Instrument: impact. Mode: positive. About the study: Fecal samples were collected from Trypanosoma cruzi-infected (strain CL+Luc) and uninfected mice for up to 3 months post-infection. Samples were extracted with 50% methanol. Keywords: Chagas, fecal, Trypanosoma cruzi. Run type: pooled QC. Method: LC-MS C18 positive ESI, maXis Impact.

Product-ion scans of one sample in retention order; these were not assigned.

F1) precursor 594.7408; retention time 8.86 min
591.379;350
581.358;466
563.367;483
505.329;450
465.264;262
447.287;999
429.281;210
424.266;235
389.250;734
336.064;251
331.214;411
313.202;384
186.125;309
175.135;342
157.125;516
133.089;350
117.096;709
99.086;224
89.065;392

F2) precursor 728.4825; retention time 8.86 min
728.481;999
703.789;18
699.980;26
699.479;29
680.422;17
679.431;22
674.109;22
621.390;37
563.379;26
563.342;40
505.335;52
505.294;19
447.295;36
447.258;41
389.255;52
389.215;29
331.208;28
313.196;19
233.178;51
215.149;19
186.128;19
175.137;57
157.127;22
157.106;20
117.095;122
117.059;37
115.078;43
99.083;20

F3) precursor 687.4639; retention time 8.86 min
685.453;353
685.203;375
684.963;568
684.446;437
683.423;353
681.444;258
638.413;327
634.751;285
625.380;378
593.381;305
579.358;266
563.379;255
491.316;319
483.301;327
447.301;341
429.277;263
393.208;336
389.249;271
233.174;330
177.112;380
175.136;574
144.082;319
133.090;999
117.096;761
115.081;380
108.087;308
99.086;380
89.064;417

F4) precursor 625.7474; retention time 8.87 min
625.743;999
624.035;79
623.712;84
623.364;55
623.016;99
622.029;70
621.422;88
611.362;87
607.404;55
565.368;75
563.377;81
520.319;56
505.336;60
491.301;100
448.298;70
447.293;89
437.235;59
389.249;195
331.212;87
313.205;69
233.174;108
177.115;91
175.137;122
157.108;82
133.092;75
117.095;218
115.078;57
89.063;55

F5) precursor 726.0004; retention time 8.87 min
724.117;176
723.482;285
723.000;440
722.493;965
721.989;186
704.137;182
699.476;174
679.416;238
621.408;214
563.338;228
505.305;196
447.292;533
447.259;317
389.252;309
255.158;210
234.184;230
233.174;264
186.110;168
175.136;888
157.125;420
157.105;188
133.091;230
117.094;999
117.058;165
115.081;248
108.090;214
99.084;539
87.052;224

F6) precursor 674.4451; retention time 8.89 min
674.444;999
672.741;54
671.956;95
671.464;343
670.960;533
651.425;85
641.442;59
614.754;52
609.373;54
593.373;57
579.380;72
533.343;56
505.339;73
497.336;47
493.300;64
447.293;60
410.258;47
349.186;74
233.177;85
177.115;100
175.136;88
157.127;81
151.088;63
133.091;119
117.096;198
99.086;72
89.065;144
87.049;52

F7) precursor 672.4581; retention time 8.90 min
670.458;999
670.382;59
670.097;57
669.951;191
669.773;41
669.450;304
669.101;50
614.749;75
505.325;54
493.302;41
463.285;44
447.291;49
418.254;53
405.249;41
389.251;67
367.220;59
291.222;48
233.177;53
177.118;54
175.137;104
157.128;88
157.107;49
144.083;51
133.090;111
117.095;95
99.085;71
89.064;74
87.049;45

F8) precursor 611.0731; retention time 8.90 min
611.072;999
609.349;109
609.037;69
588.897;133
588.389;112
585.870;80
568.342;82
563.380;87
505.338;147
498.810;59
487.326;62
447.292;124
440.283;69
411.759;73
411.236;75
389.254;126
371.245;137
313.196;97
197.118;69
175.135;77
133.091;86
117.095;136
99.085;98
87.050;271

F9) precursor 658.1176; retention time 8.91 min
655.425;290
654.744;199
653.402;209
651.435;199
639.389;203
625.378;216
579.370;207
565.355;251
505.335;249
479.279;283
449.280;199
447.293;325
440.774;253
435.255;218
419.261;258
403.252;198
389.248;201
303.179;277
233.177;273
177.115;300
175.138;616
166.094;290
157.126;285
133.090;708
117.097;999
115.078;488
99.085;272
89.066;319

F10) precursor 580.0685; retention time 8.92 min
563.378;346
537.327;260
506.338;188
505.331;465
479.285;246
447.294;618
425.266;332
421.240;274
389.252;209
387.233;184
367.226;230
363.200;283
331.208;184
314.209;190
299.141;999
175.135;495
157.107;251
117.095;560
115.081;195
89.066;218
87.052;218

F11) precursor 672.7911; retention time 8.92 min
670.959;732
670.455;999
669.954;230
669.444;300
665.427;68
621.423;106
563.374;86
525.295;89
505.334;94
449.277;76
448.274;68
447.294;84
419.245;66
389.242;108
371.241;141
331.207;72
254.144;75
233.177;95
221.139;82
177.114;75
175.139;145
166.095;77
157.126;103
133.091;179
117.094;232
108.090;72
99.083;100
89.064;112

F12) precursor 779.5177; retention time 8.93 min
779.516;999
737.503;18
723.442;25
665.405;23
621.417;28
607.367;22
563.377;37
549.324;32
505.334;34
491.290;28
467.312;24
460.301;23
447.294;41
433.246;23
389.253;55
331.212;23
313.198;20
244.167;25
233.177;42
215.148;23
186.128;30
175.136;61
157.126;43
117.095;85
115.078;20
103.043;31
99.084;27
87.049;22

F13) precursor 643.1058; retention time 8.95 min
641.443;431
640.422;930
579.369;305
567.331;302
563.384;305
551.337;419
527.318;329
507.310;311
505.315;473
449.272;365
447.302;502
403.754;302
391.231;377
389.248;353
371.241;338
363.208;341
233.176;536
177.117;856
175.137;819
157.127;365
151.087;350
133.091;625
117.095;999
115.078;449
99.087;419
89.066;808
87.047;547
81.036;365

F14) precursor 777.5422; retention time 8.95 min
737.502;255
723.467;228
665.425;346
621.414;367
607.374;183
563.380;213
549.323;232
505.336;495
489.325;174
447.292;370
433.241;325
431.285;222
409.268;174
389.253;319
375.201;227
331.209;192
291.220;165
255.162;235
233.177;471
186.128;429
175.136;561
173.121;225
157.126;280
137.110;217
117.096;999
115.080;163
99.084;262
87.050;188

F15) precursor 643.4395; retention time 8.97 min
640.413;267
640.083;385
637.408;262
621.421;319
607.400;267
595.365;246
563.375;440
535.340;267
505.334;490
487.324;285
447.290;666
437.238;292
433.268;306
393.214;338
389.253;769
375.228;292
349.191;244
331.212;392
313.200;294
177.115;347
175.136;746
157.126;511
133.091;611
117.096;999
115.081;814
108.090;404
99.085;324
89.065;593

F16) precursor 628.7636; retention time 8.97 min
626.930;279
625.408;361
621.413;272
595.357;231
593.371;295
549.356;272
505.308;386
491.327;334
447.294;579
446.285;235
438.288;258
433.279;222
424.271;270
421.243;220
390.257;238
389.252;416
371.242;226
366.236;235
331.211;245
305.161;235
177.118;423
175.140;613
157.125;466
133.089;478
117.095;999
103.047;229
89.065;242
87.048;441

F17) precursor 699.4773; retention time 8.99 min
699.478;999
680.454;14
679.459;46
622.419;25
621.415;42
564.379;12
563.370;45
506.333;24
505.334;71
503.319;11
448.299;14
447.294;75
445.280;12
390.252;17
389.251;68
371.241;16
331.214;20
313.201;35
255.160;15
233.179;25
186.128;34
175.136;55
157.125;31
157.107;37
117.094;82
115.080;26
99.084;16
87.050;15

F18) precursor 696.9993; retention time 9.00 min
694.454;165
694.120;184
693.793;348
693.452;437
679.459;417
622.419;162
621.423;579
564.388;185
563.381;467
506.332;193
505.336;683
448.292;333
447.293;757
429.281;222
389.250;737
331.212;340
313.199;274
233.177;486
215.148;179
186.127;237
175.136;986
157.127;300
157.107;285
118.097;161
117.096;999
115.080;375
99.086;194
87.049;158

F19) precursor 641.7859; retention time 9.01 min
640.084;731
639.917;239
639.751;559
639.411;999
638.386;286
621.422;343
612.356;386
611.365;437
607.386;352
578.364;325
563.377;599
505.332;609
491.326;232
462.287;327
448.296;268
447.293;765
437.231;345
433.274;313
389.253;807
313.197;266
233.178;297
175.136;579
144.082;298
133.090;631
117.094;577
115.080;332
89.065;228
87.049;469

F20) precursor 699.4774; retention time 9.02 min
699.477;999
696.717;19
696.466;22
696.219;19
679.459;35
622.426;18
621.417;47
564.380;27
563.376;46
505.335;74
448.293;22
447.291;81
390.258;17
389.253;82
331.211;37
313.201;29
233.177;45
215.147;24
186.126;36
175.136;96
157.124;29
157.107;38
133.090;26
117.094;109
115.079;38
99.085;36
89.065;20
87.049;20

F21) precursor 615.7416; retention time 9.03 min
615.739;999
612.716;65
612.388;79
581.345;67
563.367;81
535.339;43
523.305;33
505.330;96
476.299;48
454.286;34
448.291;35
447.289;115
421.236;34
418.254;35
407.230;40
389.252;120
363.200;34
349.187;50
313.206;46
233.176;35
175.136;113
144.083;47
133.089;104
117.095;118
115.079;47
99.085;47
89.066;37
87.049;66

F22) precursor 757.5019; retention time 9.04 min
757.501;999
737.495;64
679.459;56
621.408;54
612.414;38
564.349;38
563.372;102
525.357;38
505.326;87
496.332;46
467.307;56
447.295;134
447.255;51
438.287;57
409.269;41
389.248;65
313.198;46
233.178;77
215.151;43
186.124;80
175.137;145
157.126;96
117.095;190
117.059;39
115.080;83
108.090;45
99.086;44
87.050;44

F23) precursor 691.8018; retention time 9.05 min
689.452;519
688.783;541
688.444;443
681.444;312
679.448;281
651.426;256
634.429;441
505.331;371
447.287;465
419.270;254
405.247;390
393.211;258
391.235;299
389.251;482
371.238;288
349.185;260
319.174;299
233.178;385
177.116;487
175.135;923
157.127;283
133.088;760
117.095;999
115.079;427
99.085;575
97.068;287
89.064;365
87.050;334

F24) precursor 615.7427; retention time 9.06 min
615.740;999
612.720;43
612.385;51
581.349;66
579.345;42
563.367;80
505.331;153
476.295;47
447.288;184
418.252;49
407.225;49
390.259;52
389.251;168
371.242;77
357.068;47
349.183;47
331.204;76
313.200;83
233.179;50
186.129;42
175.133;76
166.093;49
157.108;60
144.082;71
133.089;54
117.094;175
115.079;59
87.049;60

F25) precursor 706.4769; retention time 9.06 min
703.453;397
703.121;326
651.423;264
648.765;510
609.378;353
607.395;255
521.326;253
505.335;260
491.313;297
484.294;269
468.310;266
447.291;297
433.271;242
389.255;293
234.177;249
233.176;595
188.106;342
177.115;262
175.137;733
157.126;413
144.082;371
133.090;924
117.095;999
115.079;340
108.090;289
99.085;702
89.067;266
87.049;733

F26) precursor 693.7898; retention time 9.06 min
693.788;999
681.450;61
634.100;81
609.379;74
563.371;57
507.314;55
505.331;100
463.286;56
449.282;72
447.296;83
419.263;59
410.262;57
393.212;87
389.256;78
377.214;63
313.200;67
233.178;58
177.114;91
175.137;202
166.095;57
157.124;105
144.081;75
133.090;121
117.096;234
115.078;73
99.084;92
89.064;80
87.048;55

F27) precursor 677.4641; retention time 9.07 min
674.780;296
674.445;419
667.427;367
639.397;260
619.751;367
619.402;273
609.373;282
565.355;412
535.345;311
507.313;296
505.332;434
493.297;325
463.289;515
449.272;484
447.285;444
419.259;302
393.211;300
389.247;477
349.188;318
233.176;271
177.114;321
175.136;506
157.125;724
133.088;638
117.096;999
99.084;629
89.065;392
87.049;408

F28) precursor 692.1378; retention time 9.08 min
689.447;366
689.118;319
688.777;467
679.463;199
651.424;203
565.354;247
563.373;199
507.319;272
505.336;454
493.300;265
447.293;383
405.247;258
389.245;385
387.236;217
374.231;199
283.177;207
233.174;275
188.107;217
177.116;674
175.136;604
166.093;214
157.126;345
144.080;250
133.090;612
117.094;999
99.085;552
89.064;353
87.046;236

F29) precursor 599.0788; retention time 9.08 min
596.390;219
595.713;181
595.363;281
537.327;220
506.340;177
505.333;563
479.282;234
454.291;367
448.286;174
447.293;999
425.274;295
421.242;293
389.253;568
380.248;219
371.244;236
363.204;257
331.210;239
313.197;198
305.159;313
273.165;212
233.177;320
177.115;298
175.135;619
157.126;267
133.090;322
117.094;480
115.081;341
99.086;269

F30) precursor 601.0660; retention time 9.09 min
601.064;999
598.393;35
595.366;63
563.378;63
537.324;42
512.325;55
505.335;110
479.281;38
447.297;98
429.284;39
425.262;47
421.236;50
390.252;31
389.253;94
389.221;33
371.242;51
367.223;49
363.208;44
331.208;55
313.201;79
305.154;46
233.176;55
215.147;34
175.137;158
157.126;32
133.090;63
117.095;91
99.085;74

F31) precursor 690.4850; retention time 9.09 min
688.777;793
688.444;957
688.113;791
687.745;428
687.411;316
664.451;291
622.416;276
621.420;302
607.396;291
563.372;354
527.323;282
505.333;569
454.280;388
448.301;282
447.294;654
419.256;314
389.255;450
233.175;455
177.116;551
175.136;457
157.127;457
157.108;334
133.089;999
117.096;999
115.081;526
99.084;576
89.065;325
87.050;549

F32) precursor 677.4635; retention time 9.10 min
674.448;371
651.431;197
637.411;213
623.391;228
593.386;281
579.373;208
563.376;248
491.312;200
477.296;212
447.293;412
419.259;201
405.251;227
396.237;246
391.238;198
233.178;564
221.140;198
177.114;301
175.135;439
157.125;417
144.079;223
133.091;999
117.095;707
115.078;271
108.092;189
99.085;385
97.070;196
89.064;315
87.049;298

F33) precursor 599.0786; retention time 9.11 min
596.379;374
596.134;227
595.883;303
595.716;603
595.362;476
564.378;320
563.373;334
537.322;358
506.339;254
505.333;663
483.309;231
479.281;369
447.293;981
447.258;296
445.272;249
425.765;296
389.250;763
371.239;283
363.200;407
331.209;470
313.207;343
305.155;289
233.176;338
175.135;641
133.091;356
117.095;999
99.084;240
89.065;254

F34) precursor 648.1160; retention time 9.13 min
645.764;269
645.430;501
645.095;538
644.761;248
637.411;440
623.407;328
621.426;391
595.363;246
593.384;267
563.377;267
535.333;252
505.332;265
477.305;303
447.294;336
447.252;265
410.257;261
405.247;276
389.247;372
313.204;313
197.117;250
175.137;690
157.126;320
151.090;246
144.083;254
133.091;604
117.095;999
99.084;336
89.065;380

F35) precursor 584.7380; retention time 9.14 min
582.872;683
582.365;981
577.881;356
563.385;481
551.350;363
549.363;305
519.332;288
505.338;690
491.313;277
490.320;302
461.791;410
461.294;381
448.300;453
447.295;999
435.258;589
403.252;327
390.255;291
389.253;819
371.243;381
331.207;331
313.201;327
299.141;395
175.136;489
133.090;439
117.096;967
99.084;392
89.064;374

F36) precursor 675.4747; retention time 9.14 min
673.772;788
673.436;765
655.390;332
649.768;588
649.419;308
621.413;572
597.351;350
563.378;592
549.355;328
539.304;469
513.319;310
505.337;697
484.299;332
447.293;765
389.254;548
313.203;427
233.177;546
221.144;306
177.115;534
175.137;999
157.126;810
144.080;379
133.090;793
117.095;987
115.080;435
99.085;322
89.065;320
87.050;314

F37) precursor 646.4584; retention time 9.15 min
644.765;425
643.414;275
642.922;303
639.393;237
621.412;279
609.386;239
563.384;235
551.349;277
535.343;242
521.330;357
505.332;462
477.296;271
463.292;264
447.298;275
433.274;283
419.265;231
396.247;250
389.254;324
184.893;235
177.115;473
175.137;681
157.126;376
133.091;904
117.094;999
89.064;367
87.049;275

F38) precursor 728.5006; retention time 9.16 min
728.499;999
679.460;48
622.426;15
621.418;46
564.378;20
563.375;65
506.338;19
505.335;82
503.323;15
448.296;24
447.294;88
390.256;17
389.253;72
371.243;14
331.210;26
313.201;34
244.169;14
233.177;28
186.128;27
177.114;15
175.137;56
157.124;36
157.107;36
133.093;16
117.095;89
115.078;26
99.085;21
87.049;18

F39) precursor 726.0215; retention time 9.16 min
723.486;143
680.468;168
679.457;339
622.424;132
621.418;310
564.379;200
563.379;559
506.341;128
505.337;561
448.294;153
447.292;539
389.252;619
371.243;150
331.214;293
313.203;179
291.221;150
233.178;525
215.150;133
186.129;424
175.137;845
157.125;416
157.107;318
133.090;206
117.096;999
115.080;349
108.092;211
99.086;209
81.036;124

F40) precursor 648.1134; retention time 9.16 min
645.096;334
644.761;309
639.390;288
637.416;282
625.381;400
607.404;371
563.384;396
507.327;265
505.330;619
449.270;261
447.294;999
393.209;357
391.229;303
389.250;541
375.232;357
363.207;267
313.200;261
191.131;270
177.114;452
175.137;916
133.090;593
117.095;773
115.079;452
99.085;796
89.065;357
87.049;265

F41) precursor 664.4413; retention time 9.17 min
664.438;999
621.419;71
611.365;42
607.399;52
564.383;57
563.380;97
553.320;69
505.334;101
495.279;36
491.310;59
463.287;38
447.294;100
437.239;53
433.268;55
389.253;100
375.229;40
331.211;37
317.191;33
313.200;50
233.177;39
221.144;41
177.116;53
175.138;120
166.093;41
157.126;44
133.090;52
117.095;171
115.082;36

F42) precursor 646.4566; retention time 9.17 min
644.754;505
644.413;473
644.078;343
643.410;838
643.172;295
625.378;574
621.416;536
620.424;478
567.340;335
563.370;547
509.301;360
505.335;670
451.257;308
447.296;654
432.274;293
405.249;287
393.211;440
389.251;557
313.200;467
233.180;383
177.116;306
175.135;919
157.120;295
133.092;396
117.094;999
115.080;561
99.085;410
87.048;369

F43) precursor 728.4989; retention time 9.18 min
728.499;999
680.468;20
679.460;45
622.425;18
621.419;55
564.379;18
563.377;62
506.341;26
505.335;84
503.319;19
448.296;23
447.294;70
429.283;15
390.254;18
389.251;80
371.242;17
331.213;26
313.201;23
233.175;32
215.146;16
186.128;45
175.137;71
157.126;24
157.106;27
133.088;15
117.095;71
115.080;24
99.086;25

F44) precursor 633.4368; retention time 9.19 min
631.904;419
631.401;417
630.409;478
630.081;461
621.426;330
595.367;305
581.348;307
565.355;470
563.376;491
554.370;434
505.334;527
477.307;394
463.284;326
449.272;318
447.290;719
435.265;288
391.232;284
389.254;493
371.237;324
331.207;300
233.175;584
175.137;868
157.125;483
133.091;777
117.095;999
115.081;510
89.063;290
87.048;700

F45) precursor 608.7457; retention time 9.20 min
606.407;300
606.070;737
605.739;528
605.399;999
565.318;312
564.379;161
563.373;191
506.337;222
505.340;425
468.282;181
447.295;677
439.763;207
439.274;183
410.244;183
409.278;167
389.253;628
380.243;175
331.214;290
313.201;336
233.177;324
175.135;316
157.108;228
117.094;777
115.082;308
103.044;226
99.084;377
87.048;393

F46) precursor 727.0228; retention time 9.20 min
725.467;151
679.458;298
622.425;162
621.423;484
563.378;554
505.335;639
503.319;158
448.298;153
447.293;899
429.286;182
390.259;166
389.252;727
371.242;227
331.208;201
313.201;209
291.220;196
233.178;438
186.127;262
177.115;240
175.136;749
157.126;419
157.111;259
133.090;281
117.095;999
115.080;174
108.091;142
99.086;352
87.048;164

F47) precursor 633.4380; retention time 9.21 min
631.909;339
630.413;220
630.079;276
621.413;385
607.401;251
581.351;262
563.374;382
523.313;232
505.336;513
476.306;250
465.264;227
448.296;207
447.290;797
433.275;208
389.256;457
363.206;236
349.185;415
331.211;261
233.176;312
177.116;464
175.135;507
157.127;390
133.092;391
117.095;999
115.080;266
99.085;347
89.064;209
87.048;389

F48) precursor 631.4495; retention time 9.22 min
629.738;309
629.399;296
628.376;245
623.393;211
621.425;482
581.349;389
564.386;194
563.373;692
505.332;837
477.299;207
476.298;195
448.296;200
447.292;999
425.258;207
407.223;267
391.231;202
389.250;670
355.074;244
349.185;245
233.179;294
175.137;508
157.127;330
133.090;518
117.094;956
115.079;310
99.086;263
89.065;227
87.048;237

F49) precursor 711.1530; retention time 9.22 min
709.473;268
708.801;254
708.463;460
708.130;559
707.790;585
707.465;378
683.412;209
653.413;227
651.424;215
639.386;237
637.408;251
505.303;219
476.290;228
449.276;336
447.279;212
389.244;221
349.191;257
233.178;512
177.115;559
175.136;594
166.094;228
157.126;350
133.090;732
117.096;999
115.080;413
99.085;500
89.066;380
87.049;393

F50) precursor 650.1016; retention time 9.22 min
650.097;999
648.437;205
647.424;59
625.374;81
621.422;109
567.342;53
563.380;137
527.335;57
505.331;173
498.312;74
469.282;60
447.294;198
440.265;88
438.298;55
411.249;110
393.212;95
389.252;161
371.243;83
331.210;74
313.200;66
233.177;74
177.115;52
175.135;72
157.126;61
144.081;62
133.089;88
117.095;174
115.080;69

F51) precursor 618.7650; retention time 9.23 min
615.742;325
615.407;253
595.371;359
563.376;504
537.339;236
505.338;433
479.284;290
447.296;688
433.281;226
421.246;372
405.246;228
389.252;500
387.236;297
363.203;224
361.218;304
313.205;274
233.178;301
197.117;296
175.137;666
157.127;265
144.081;323
133.089;664
117.096;999
115.080;290
99.086;217
89.065;530
87.050;318
81.038;217
